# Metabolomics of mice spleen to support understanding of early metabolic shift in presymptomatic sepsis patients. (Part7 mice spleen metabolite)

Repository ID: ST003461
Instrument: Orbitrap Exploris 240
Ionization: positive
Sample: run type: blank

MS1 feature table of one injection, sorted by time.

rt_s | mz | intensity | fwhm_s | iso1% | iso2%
3 | 125.039 | 4.1e4 | 6 | - | -
3 | 336.931 | 3.8e4 | 17 | - | -
3 | 101.107 | 2.9e4 | 49 | - | -
4 | 103.050 | 2.9e4 | 9 | - | -
4 | 279.918 | 2.4e4 | 15 | - | -
5 | 228.232 | 3.9e4 | 78 | - | -
5 | 233.175 | 3.7e4 | 78 | - | -
6 | 372.257 | 2.7e4 | 49 | - | -
7 | 230.890 | 5.3e4 | 15 | - | -
7 | 83.086 | 3.2e4 | 78 | - | -
7 | 300.290 | 2.4e4 | 77 | - | -
8 | 446.852 | 4.9e4 | 21 | - | -
8 | 110.060 | 2.2e4 | 4 | - | -
8 | 132.066 | 1.9e4 | 76 | - | -
8 | 87.044 | 3.7e4 | 78 | - | -
8 | 476.817 | 3.4e4 | 7 | - | -
8 | 401.866 | 3.0e4 | 18 | - | -
8 | 217.100 | 2.5e4 | 6 | - | -
8 | 85.101 | 2.4e4 | 76 | - | -
8 | 195.113 | 2.2e4 | 62 | - | -
8 | 106.086 | 2.1e4 | 6 | - | -
8 | 262.916 | 2.1e4 | 8 | - | -
8 | 243.123 | 2.0e4 | 6 | - | -
9 | 415.845 | 4.8e4 | 25 | - | -
10 | 481.818 | 5.0e4 | 55 | - | -
10 | 181.987 | 4.9e4 | 21 | - | -
10 | 134.081 | 2.7e4 | 76 | - | -
10 | 99.044 | 2.5e4 | 24 | - | -
10 | 402.865 | 2.1e4 | 14 | - | -
10 | 517.778 | 1.8e4 | 11 | - | -
10 | 403.860 | 8.7e4 | 15 | - | -
10 | 485.811 | 8.7e4 | 45 | - | -
10 | 418.841 | 3.0e4 | 24 | - | -
10 | 277.201 | 2.7e4 | 39 | - | -
10 | 98.060 | 2.4e4 | 77 | - | -
10 | 213.185 | 1.8e4 | 6 | - | -
11 | 164.984 | 1.0e5 | 11 | - | -
11 | 467.801 | 6.2e4 | 57 | - | -
11 | 499.827 | 3.7e4 | 11 | - | -
11 | 102.971 | 3.6e4 | 4 | - | -
11 | 376.820 | 2.8e4 | 12 | - | -
11 | 257.211 | 2.7e4 | 51 | - | -
11 | 172.133 | 2.5e4 | 32 | - | -
12 | 81.954 | 2.2e5 | 22 | - | -
12 | 130.963 | 1.2e5 | 11 | - | -
12 | 98.980 | 1.0e5 | 28 | - | -
12 | 278.889 | 7.1e4 | 8 | - | -
12 | 281.912 | 7.0e4 | 15 | - | -
12 | 100.932 | 4.3e4 | 16 | - | -
12 | 149.985 | 3.6e4 | 11 | - | -
12 | 271.883 | 3.2e4 | 12 | - | -
12 | 172.033 | 2.8e4 | 23 | - | -
12 | 111.982 | 2.7e4 | 16 | - | -
12 | 81.053 | 2.6e4 | 28 | - | -
12 | 151.985 | 2.5e4 | 13 | - | -
12 | 160.017 | 2.4e4 | 33 | - | -
12 | 86.953 | 2.2e4 | 8 | - | -
12 | 121.990 | 2.0e4 | 23 | - | -
12 | 495.741 | 2.0e4 | 26 | - | -
12 | 141.003 | 2.0e4 | 21 | - | -
12 | 174.029 | 1.9e4 | 17 | - | -
12 | 155.107 | 1.9e4 | 73 | - | -
12 | 364.834 | 1.8e4 | 4 | - | -
12 | 161.981 | 1.8e4 | 10 | - | -
12 | 191.972 | 3.6e5 | 56 | - | -
12 | 104.963 | 3.3e5 | 17 | - | -
12 | 96.982 | 2.2e5 | 31 | - | -
12 | 88.968 | 1.9e5 | 13 | - | -
12 | 118.979 | 9.9e4 | 12 | - | -
12 | 121.954 | 9.0e4 | 34 | - | -
12 | 103.979 | 9.0e4 | 20 | - | -
12 | 173.961 | 8.6e4 | 30 | - | -
12 | 159.982 | 6.9e4 | 10 | - | -
12 | 136.989 | 6.0e4 | 10 | - | -
12 | 145.954 | 5.8e4 | 15 | - | -
12 | 148.973 | 5.7e4 | 9 | - | -
12 | 149.972 | 5.6e4 | 14 | - | -
12 | 145.967 | 5.4e4 | 14 | - | -
12 | 144.983 | 5.2e4 | 7 | - | -
12 | 308.936 | 5.1e4 | 21 | - | -
12 | 205.988 | 5.0e4 | 17 | - | -
12 | 122.974 | 4.2e4 | 25 | - | -
12 | 296.899 | 3.4e4 | 6 | - | -
12 | 127.956 | 2.9e4 | 8 | - | -
12 | 167.972 | 2.9e4 | 31 | - | -
12 | 189.978 | 2.7e4 | 34 | - | -
12 | 290.926 | 2.5e4 | 10 | - | -
12 | 163.964 | 2.4e4 | 20 | - | -
12 | 272.917 | 2.1e4 | 8 | - | -
12 | 287.222 | 2.1e4 | 38 | - | -
12 | 71.973 | 2.0e4 | 6 | - | -
13 | 160.013 | 6.3e4 | 28 | - | -
13 | 99.964 | 4.5e4 | 36 | - | -
13 | 294.920 | 4.3e4 | 36 | - | -
13 | 192.972 | 4.3e4 | 45 | - | -
13 | 133.959 | 4.3e4 | 12 | - | -
13 | 146.974 | 2.7e4 | 13 | - | -
13 | 158.974 | 2.6e4 | 15 | - | -
13 | 378.813 | 2.5e4 | 8 | - | -
13 | 237.221 | 2.3e4 | 76 | - | -
